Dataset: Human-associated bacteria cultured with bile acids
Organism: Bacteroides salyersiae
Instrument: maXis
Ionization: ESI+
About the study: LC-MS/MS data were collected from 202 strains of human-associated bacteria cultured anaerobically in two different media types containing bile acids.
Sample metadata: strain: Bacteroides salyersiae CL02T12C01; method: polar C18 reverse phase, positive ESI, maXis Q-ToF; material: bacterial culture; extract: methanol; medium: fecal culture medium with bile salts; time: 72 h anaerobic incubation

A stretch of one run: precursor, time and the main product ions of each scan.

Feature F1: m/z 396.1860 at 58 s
378.1721 9
332.1729 21
248.1411 7
247.1429 8
246.1337 93
229.1264 13
228.1224 28
218.1371 25
210.1144 7
201.1372 9
200.1287 100
190.0712 9
182.1156 22
164.1077 8
132.1007 7
131.0582 12
97.0272 7
87.0289 8

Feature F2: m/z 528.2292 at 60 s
510.2127 14
464.2019 9
395.1388 10
264.1447 11
247.1348 9
246.1335 100
228.1228 52
219.1373 8
218.1349 17
210.1093 10
203.1037 8
200.1292 42
173.0946 7
166.1212 10
145.0575 8
115.0378 13
97.0298 13
86.0982 22

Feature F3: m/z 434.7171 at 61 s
427.2371 100
416.1853 53
414.2000 63
361.6805 70
333.1394 40
313.1575 59
306.1408 45
304.1209 47
268.1334 45
257.1958 50
242.1126 74
214.1275 89
210.0713 43
201.0678 87
197.1006 72
169.0948 83
136.0770 42
86.0584 97

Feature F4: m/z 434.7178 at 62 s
427.2393 60
416.1799 41
414.1981 26
392.1768 43
361.6859 30
339.1695 32
323.1584 42
313.1577 31
306.1323 28
299.1585 26
252.0815 29
244.1312 54
214.1176 28
201.0699 28
197.1030 30
169.0977 100
129.1039 25
127.0857 34

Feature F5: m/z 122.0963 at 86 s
120.0825 9
118.0681 14
106.0730 3
106.0490 3
105.0709 78
105.0432 8
104.9103 4
104.0576 6
103.0532 100
95.0500 12
91.0532 17
80.0541 7
79.0548 37
78.9852 22
78.0382 4
77.0389 73

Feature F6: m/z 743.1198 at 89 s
623.0349 20
622.0270 100
608.0036 4
558.0328 4
540.0142 8
529.5190 6
529.0574 4
528.1944 4
519.9848 4
484.0999 4
412.0547 5
283.1404 6
247.1219 5
169.0756 4
132.1031 6
122.0961 18
106.0726 5
105.0723 16

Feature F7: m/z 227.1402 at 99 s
198.1220 5
181.9515 7
181.1116 13
180.1137 100
175.9180 4
156.1032 11
152.1185 51
145.9298 6
141.9629 5
137.0577 5
134.8918 7
128.9502 12
128.0475 5
106.9545 6
92.0481 4
91.0193 4
86.0971 4
85.0788 4

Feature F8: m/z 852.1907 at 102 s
641.6673 9
622.0232 35
621.2446 9
618.4551 8
605.0877 13
589.7720 9
567.9058 10
518.0457 10
492.0718 9
374.1718 10
374.0914 10
308.1620 8
279.1359 8
231.1685 68
229.1536 100
211.1405 10
87.1008 8
86.0972 75

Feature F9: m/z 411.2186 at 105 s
402.1026 13
384.1371 12
358.0543 12
351.0592 16
347.8635 14
311.1652 12
268.1219 17
255.1494 26
247.1133 12
226.1339 14
225.0164 12
211.1577 12
201.0447 14
155.0808 25
144.0609 12
141.1068 12
128.0939 18
127.0873 100

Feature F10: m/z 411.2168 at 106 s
396.1871 30
368.4435 20
337.0423 22
334.1780 33
326.1018 18
302.0891 18
279.0756 18
272.1732 18
255.1443 42
253.9300 18
220.1199 18
212.1393 21
211.9148 19
197.1101 27
155.0808 61
129.1047 18
127.0878 100
84.0803 26

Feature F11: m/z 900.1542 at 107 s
709.0761 2
640.0635 2
606.4670 2
596.0890 2
405.0393 2
315.0281 2
314.0485 2
285.0788 3
281.1370 3
280.1374 10
279.1343 100
262.1059 6
145.0504 2
136.0763 29
122.0665 2
117.0737 2
116.0697 33
114.0537 2

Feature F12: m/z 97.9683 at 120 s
87.0030 55
82.5134 9
80.9742 100
